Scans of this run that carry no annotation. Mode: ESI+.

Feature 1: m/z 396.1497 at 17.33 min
117.023 | 184; 130.143 | 5977; 134.102 | 802; 135.050 | 179; 210.956 | 235; 213.179 | 153; 229.256 | 201; 239.225 | 174; 266.252 | 251; 269.010 | 210; 284.321 | 833; 285.201 | 358; 302.234 | 210; 311.100 | 512; 322.219 | 366; 323.213 | 431; 325.134 | 184; 338.272 | 170; 340.324 | 10000; 341.300 | 2529; 348.304 | 167; 349.246 | 222; 366.273 | 158; 376.737 | 187; 377.296 | 742; 377.959 | 285; 378.223 | 479; 394.157 | 214

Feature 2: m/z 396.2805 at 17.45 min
119.077 | 812; 125.959 | 1279; 130.165 | 7368; 134.065 | 2764; 194.998 | 791; 199.022 | 1013; 214.200 | 1224; 284.303 | 1691; 293.104 | 912; 294.229 | 1000; 296.235 | 1071; 297.022 | 814; 302.178 | 832; 311.049 | 2377; 322.206 | 1366; 323.308 | 2634; 340.378 | 10000; 341.275 | 1860; 348.307 | 1583; 351.172 | 1204; 369.073 | 1226; 375.372 | 1301; 376.336 | 1214; 376.828 | 4622; 377.221 | 7910; 378.013 | 1929; 378.262 | 867; 394.338 | 1208

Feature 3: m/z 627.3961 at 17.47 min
210.910 | 4429; 316.952 | 4939; 331.013 | 7510; 333.079 | 4307; 337.061 | 4429; 341.224 | 3987; 345.104 | 5127; 367.253 | 4092; 454.524 | 6606; 459.519 | 6060; 487.201 | 6060; 500.397 | 3813; 503.249 | 9482; 510.053 | 4863; 541.303 | 5576; 543.306 | 4539; 557.085 | 6152; 576.553 | 6675; 579.791 | 4116; 585.317 | 6982; 591.356 | 5098; 592.610 | 10000; 595.311 | 5806; 608.289 | 5356; 609.359 | 4058; 611.346 | 3892; 625.366 | 8130; 625.540 | 6367

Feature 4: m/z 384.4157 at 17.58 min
204.075 | 113; 216.037 | 4373; 217.043 | 718; 230.025 | 591; 231.136 | 101; 244.061 | 1726; 245.041 | 282; 248.049 | 145; 258.077 | 1103; 270.057 | 347; 272.057 | 554; 282.034 | 255; 296.051 | 921; 297.017 | 276; 300.085 | 638; 328.111 | 155; 366.148 | 10000; 367.147 | 2183; 368.040 | 122

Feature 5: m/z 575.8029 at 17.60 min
187.084 | 750; 235.063 | 7505; 236.040 | 1738; 245.174 | 772; 247.312 | 1113; 263.170 | 1064; 269.233 | 1646; 291.058 | 10000; 292.051 | 1074; 292.298 | 960; 293.107 | 944; 335.109 | 859; 341.264 | 1372; 393.150 | 2502; 405.088 | 1912; 408.679 | 824; 436.870 | 974; 447.206 | 1076; 507.902 | 1395; 518.430 | 857; 529.971 | 4592; 531.084 | 803; 531.444 | 1361; 554.648 | 828; 556.613 | 1539; 556.897 | 1655; 558.235 | 801; 574.284 | 1159

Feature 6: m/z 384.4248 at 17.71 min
199.054 | 130; 200.116 | 111; 204.021 | 173; 215.993 | 4255; 216.976 | 551; 230.020 | 530; 242.081 | 115; 244.055 | 1272; 245.060 | 320; 248.058 | 117; 256.142 | 101; 258.076 | 1162; 259.072 | 232; 270.032 | 525; 272.085 | 476; 273.148 | 171; 282.096 | 263; 283.047 | 132; 296.071 | 706; 297.054 | 128; 300.065 | 505; 301.097 | 114; 366.139 | 10000; 367.140 | 2428; 368.148 | 137

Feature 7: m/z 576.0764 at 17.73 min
220.991 | 1225; 235.058 | 8311; 236.070 | 1185; 263.257 | 963; 265.166 | 1399; 269.286 | 1371; 291.094 | 10000; 292.064 | 1573; 313.244 | 1643; 316.992 | 1263; 341.262 | 2363; 363.364 | 1036; 377.804 | 1292; 393.069 | 1334; 418.756 | 1083; 438.303 | 927; 443.287 | 1934; 501.337 | 1289; 510.334 | 1426; 529.979 | 2920; 530.288 | 938; 531.016 | 1118; 531.344 | 1116; 532.013 | 1810; 538.241 | 1130; 557.743 | 1283; 558.126 | 1154; 559.336 | 3054

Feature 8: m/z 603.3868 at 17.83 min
207.084 | 1956; 263.209 | 4773; 265.207 | 9443; 303.226 | 2087; 319.225 | 4631; 341.342 | 7104; 343.227 | 2330; 395.357 | 2437; 415.217 | 2170; 435.709 | 1915; 511.518 | 2334; 527.402 | 3860; 529.412 | 4651; 535.421 | 2208; 538.979 | 10000; 539.943 | 2167; 540.971 | 2188; 545.357 | 4148; 546.418 | 2092; 547.283 | 2571; 556.187 | 2001; 557.138 | 1927; 559.534 | 2427; 564.052 | 2742; 579.444 | 2722; 580.205 | 1981; 584.226 | 3115; 586.448 | 2125

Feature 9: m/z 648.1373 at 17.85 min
234.992 | 1081; 273.047 | 513; 291.084 | 1087; 292.136 | 428; 329.115 | 1570; 330.108 | 320; 337.225 | 1530; 338.300 | 316; 341.342 | 599; 347.130 | 1918; 348.120 | 356; 349.131 | 438; 385.208 | 3599; 386.181 | 1012; 403.181 | 568; 423.156 | 424; 441.230 | 10000; 442.216 | 2642; 443.286 | 585; 481.209 | 280; 535.216 | 798; 536.291 | 348; 591.331 | 5522; 592.281 | 1910; 592.389 | 296; 593.349 | 333; 603.539 | 390; 630.108 | 278

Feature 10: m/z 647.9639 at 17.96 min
234.994 | 1115; 273.125 | 561; 291.087 | 1448; 292.096 | 314; 329.149 | 1895; 335.204 | 468; 337.206 | 1254; 347.107 | 2083; 348.130 | 1086; 367.012 | 610; 385.167 | 4224; 386.200 | 317; 423.266 | 396; 441.249 | 10000; 442.240 | 2810; 443.189 | 389; 479.277 | 359; 527.271 | 291; 535.257 | 650; 549.156 | 390; 583.889 | 329; 591.291 | 4949; 592.292 | 1844; 604.864 | 284; 606.888 | 569; 616.334 | 311; 628.684 | 495; 629.594 | 389

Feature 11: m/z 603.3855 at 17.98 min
205.184 | 3071; 245.176 | 4424; 247.267 | 4531; 263.199 | 3081; 265.176 | 5137; 323.287 | 2910; 335.269 | 3555; 341.244 | 10000; 342.413 | 4729; 437.461 | 2849; 488.249 | 3650; 505.161 | 6680; 506.311 | 3523; 509.432 | 2585; 524.627 | 3052; 527.400 | 4695; 529.526 | 5459; 529.986 | 3140; 539.063 | 8193; 540.878 | 5566; 557.230 | 4487; 570.584 | 4067; 573.282 | 2847; 583.232 | 4026; 584.334 | 4783; 584.844 | 4797; 586.567 | 4253; 600.869 | 3652

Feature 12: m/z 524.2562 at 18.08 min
419.090 | 1533; 420.154 | 1155; 437.128 | 367; 465.074 | 8325; 466.067 | 5142; 481.038 | 353; 483.056 | 580; 483.548 | 476; 484.067 | 885; 484.571 | 533; 484.876 | 1135; 487.221 | 398; 487.814 | 474; 499.240 | 1357; 499.908 | 1166; 500.323 | 1642; 501.022 | 8979; 501.500 | 10000; 501.894 | 9058; 502.372 | 9482; 502.995 | 5781; 503.308 | 4038; 503.582 | 3792; 503.808 | 1062; 504.089 | 3088; 504.413 | 906; 504.846 | 1284; 506.473 | 470

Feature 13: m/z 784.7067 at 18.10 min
502.259 | 2494; 504.238 | 3777; 599.401 | 10000; 600.196 | 1978; 601.479 | 3176; 602.492 | 1873; 603.365 | 5674; 604.354 | 3169; 629.531 | 1949; 636.648 | 1970; 643.421 | 7988; 643.638 | 3311; 644.428 | 2327; 677.354 | 3181; 678.484 | 1926; 679.309 | 2261; 682.335 | 3313; 683.387 | 2183; 692.366 | 1805; 720.250 | 1973; 736.300 | 1725; 738.149 | 1782; 748.182 | 2710; 755.655 | 2222; 762.244 | 3706; 763.054 | 1827; 766.096 | 1936; 766.825 | 1875

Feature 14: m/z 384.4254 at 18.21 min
205.122 | 125; 216.043 | 4717; 217.034 | 437; 218.043 | 132; 230.044 | 737; 231.068 | 216; 244.081 | 1926; 245.062 | 266; 256.133 | 176; 258.044 | 1129; 259.066 | 223; 269.974 | 223; 271.062 | 107; 272.099 | 485; 282.113 | 533; 283.153 | 118; 284.085 | 569; 285.096 | 110; 296.079 | 833; 296.971 | 146; 300.093 | 717; 301.031 | 135; 365.171 | 105; 366.154 | 10000; 367.139 | 2454; 367.980 | 156; 368.204 | 167

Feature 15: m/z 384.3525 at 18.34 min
203.984 | 118; 216.033 | 4973; 217.082 | 602; 218.109 | 133; 230.056 | 566; 244.049 | 1442; 245.051 | 344; 256.080 | 129; 258.069 | 1324; 259.097 | 309; 270.056 | 177; 272.057 | 550; 282.136 | 212; 283.137 | 134; 284.024 | 288; 285.105 | 201; 296.090 | 714; 297.143 | 123; 300.022 | 449; 301.103 | 138; 366.141 | 10000; 367.152 | 2227; 368.089 | 134

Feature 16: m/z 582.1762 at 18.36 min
324.971 | 1450; 370.012 | 9424; 371.022 | 1559; 376.148 | 921; 378.112 | 1782; 382.010 | 2800; 409.088 | 981; 410.046 | 2128; 411.054 | 7144; 412.060 | 1896; 419.082 | 4668; 420.022 | 1819; 421.053 | 1378; 437.037 | 4792; 438.141 | 1169; 465.975 | 2007; 477.963 | 1206; 479.120 | 3958; 480.076 | 1160; 481.122 | 1035; 483.059 | 10000; 484.016 | 3713; 485.164 | 1101; 536.071 | 6831; 537.062 | 1710; 554.076 | 8359; 555.011 | 1735; 564.129 | 1544

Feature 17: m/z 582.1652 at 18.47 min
366.060 | 1438; 370.017 | 10000; 371.008 | 3276; 376.105 | 1947; 378.114 | 1392; 380.024 | 1211; 382.005 | 2340; 401.066 | 1202; 410.024 | 2786; 411.011 | 6040; 412.011 | 1159; 419.070 | 4443; 420.098 | 3245; 421.096 | 1649; 428.001 | 982; 437.067 | 4822; 439.160 | 994; 465.986 | 1163; 479.042 | 5293; 481.162 | 1163; 482.084 | 1173; 483.069 | 9448; 484.075 | 2720; 536.022 | 8306; 554.151 | 5728; 555.139 | 1243; 563.536 | 980; 564.101 | 1177

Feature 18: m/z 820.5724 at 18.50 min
335.083 | 142; 399.069 | 142; 401.997 | 157; 403.144 | 160; 658.778 | 145; 662.043 | 282; 662.987 | 175; 663.159 | 128; 673.091 | 129; 675.761 | 186; 720.359 | 663; 760.183 | 145; 763.204 | 129; 766.744 | 128; 772.748 | 230; 775.647 | 151; 782.305 | 615; 783.174 | 388; 784.242 | 10000; 785.224 | 5078; 796.241 | 150; 800.316 | 753; 801.297 | 579; 801.736 | 255; 802.249 | 8999; 803.216 | 3867; 806.201 | 213; 813.095 | 165

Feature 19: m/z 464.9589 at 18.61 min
275.116 | 285; 347.067 | 247; 364.856 | 312; 365.959 | 285; 384.990 | 466; 387.049 | 419; 390.176 | 291; 390.931 | 307; 398.971 | 1089; 400.058 | 560; 401.128 | 790; 401.990 | 292; 404.008 | 282; 407.241 | 412; 417.083 | 2178; 417.969 | 695; 419.041 | 10000; 420.020 | 3765; 432.740 | 241; 439.240 | 285; 440.996 | 354; 441.269 | 273; 443.117 | 245; 444.146 | 238; 445.679 | 319; 446.021 | 244; 447.110 | 282; 463.053 | 279

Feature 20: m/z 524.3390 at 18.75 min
419.125 | 1685; 420.041 | 1255; 465.049 | 8721; 466.126 | 4216; 467.074 | 803; 482.809 | 787; 483.018 | 922; 483.668 | 675; 484.039 | 836; 484.515 | 627; 485.023 | 633; 485.690 | 662; 486.426 | 965; 486.915 | 564; 501.035 | 9810; 501.454 | 9668; 501.775 | 8511; 502.130 | 10000; 502.570 | 8228; 502.943 | 6050; 503.293 | 4878; 503.712 | 4067; 503.921 | 784; 504.239 | 2390; 504.514 | 926; 504.887 | 888; 505.026 | 571; 506.923 | 581

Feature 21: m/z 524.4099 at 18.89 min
419.071 | 1240; 420.101 | 1326; 464.156 | 586; 465.078 | 7427; 466.058 | 3911; 477.931 | 1146; 478.836 | 543; 482.055 | 488; 483.051 | 468; 484.073 | 604; 484.581 | 764; 485.854 | 584; 486.231 | 397; 487.554 | 511; 498.959 | 399; 500.321 | 968; 501.184 | 8174; 501.555 | 10000; 501.890 | 9111; 502.172 | 5303; 502.456 | 6724; 502.809 | 4358; 503.202 | 5635; 503.670 | 2598; 503.955 | 2455; 504.502 | 2260; 504.917 | 938; 505.178 | 554

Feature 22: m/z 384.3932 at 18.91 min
216.023 | 3494; 216.914 | 855; 230.055 | 657; 244.003 | 1588; 256.028 | 255; 258.082 | 2024; 270.004 | 226; 272.074 | 324; 273.133 | 243; 281.952 | 359; 282.202 | 353; 284.004 | 385; 285.117 | 242; 286.096 | 326; 296.146 | 951; 300.058 | 849; 300.942 | 237; 310.111 | 426; 334.968 | 241; 337.089 | 397; 339.012 | 531; 350.897 | 315; 356.995 | 252; 362.152 | 437; 365.200 | 304; 366.150 | 10000; 367.196 | 2057; 369.128 | 317

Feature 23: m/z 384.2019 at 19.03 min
197.991 | 434; 216.054 | 4802; 217.030 | 1318; 230.021 | 1503; 244.050 | 2678; 245.148 | 395; 246.991 | 498; 258.035 | 1204; 270.047 | 685; 272.075 | 400; 282.046 | 550; 284.024 | 506; 295.015 | 501; 296.142 | 659; 297.084 | 483; 308.020 | 606; 310.044 | 560; 348.118 | 432; 354.946 | 450; 359.880 | 350; 362.921 | 737; 364.277 | 665; 365.271 | 806; 366.169 | 10000; 367.155 | 3005; 368.689 | 375; 369.118 | 530; 380.897 | 721

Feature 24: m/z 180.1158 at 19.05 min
133.116 | 1827; 135.074 | 113; 147.962 | 1355; 153.001 | 2637; 158.955 | 205; 159.899 | 10000; 160.802 | 458; 161.863 | 482

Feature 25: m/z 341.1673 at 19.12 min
125.084 | 1604; 135.113 | 3071; 138.010 | 1931; 141.147 | 1545; 149.022 | 2000; 163.068 | 1282; 177.084 | 1339; 204.771 | 925; 205.179 | 1562; 219.116 | 1865; 227.053 | 2920; 247.116 | 1305; 253.178 | 1545; 261.141 | 2410; 265.168 | 2649; 277.093 | 3010; 277.309 | 2966; 278.116 | 1924; 285.158 | 3704; 293.960 | 1116; 295.196 | 4622; 296.023 | 1801; 306.124 | 2052; 322.086 | 10000; 322.306 | 2314; 322.897 | 1298; 324.053 | 2180; 328.748 | 995

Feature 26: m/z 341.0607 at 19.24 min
111.084 | 1302; 121.016 | 1260; 144.928 | 1296; 151.178 | 1355; 163.052 | 2646; 174.897 | 885; 189.070 | 887; 211.085 | 927; 247.204 | 1519; 247.865 | 1190; 249.080 | 2605; 250.147 | 1207; 263.990 | 1135; 265.268 | 1748; 266.272 | 1221; 277.107 | 4385; 278.147 | 925; 285.249 | 2859; 295.147 | 903; 306.276 | 1220; 307.036 | 2703; 314.960 | 851; 321.020 | 1724; 322.122 | 10000; 322.336 | 925; 323.075 | 5356; 324.116 | 1476; 339.366 | 2365

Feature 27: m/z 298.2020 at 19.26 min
147.985 | 123; 152.908 | 197; 153.070 | 108; 153.958 | 109; 180.013 | 4722; 181.008 | 638; 181.996 | 439; 182.203 | 116; 251.085 | 123; 253.011 | 120; 262.163 | 255; 278.085 | 123; 279.194 | 1038; 280.028 | 10000; 280.778 | 300; 281.102 | 952

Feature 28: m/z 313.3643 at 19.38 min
107.084 | 8325; 109.139 | 2386; 134.866 | 3916; 159.209 | 2164; 177.178 | 3293; 213.020 | 1724; 220.240 | 2122; 229.178 | 5854; 230.927 | 1788; 237.083 | 1368; 239.092 | 2727; 255.948 | 5659; 256.928 | 4985; 259.089 | 3286; 267.178 | 9004; 268.959 | 2527; 271.105 | 363; 273.869 | 1602; 284.774 | 1364; 288.710 | 4753; 289.726 | 3054; 290.695 | 8252; 292.698 | 10000; 293.012 | 1571; 294.865 | 6284; 295.113 | 1985; 309.080 | 555; 310.892 | 734

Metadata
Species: Fungi
Instrument: amaZon X
Preparation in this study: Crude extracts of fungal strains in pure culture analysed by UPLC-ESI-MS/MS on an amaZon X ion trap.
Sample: material: crude extract of pure fungal culture; setting: root endosphere isolate; method: UPLC-ESI-MS/MS, amaZon X
Title: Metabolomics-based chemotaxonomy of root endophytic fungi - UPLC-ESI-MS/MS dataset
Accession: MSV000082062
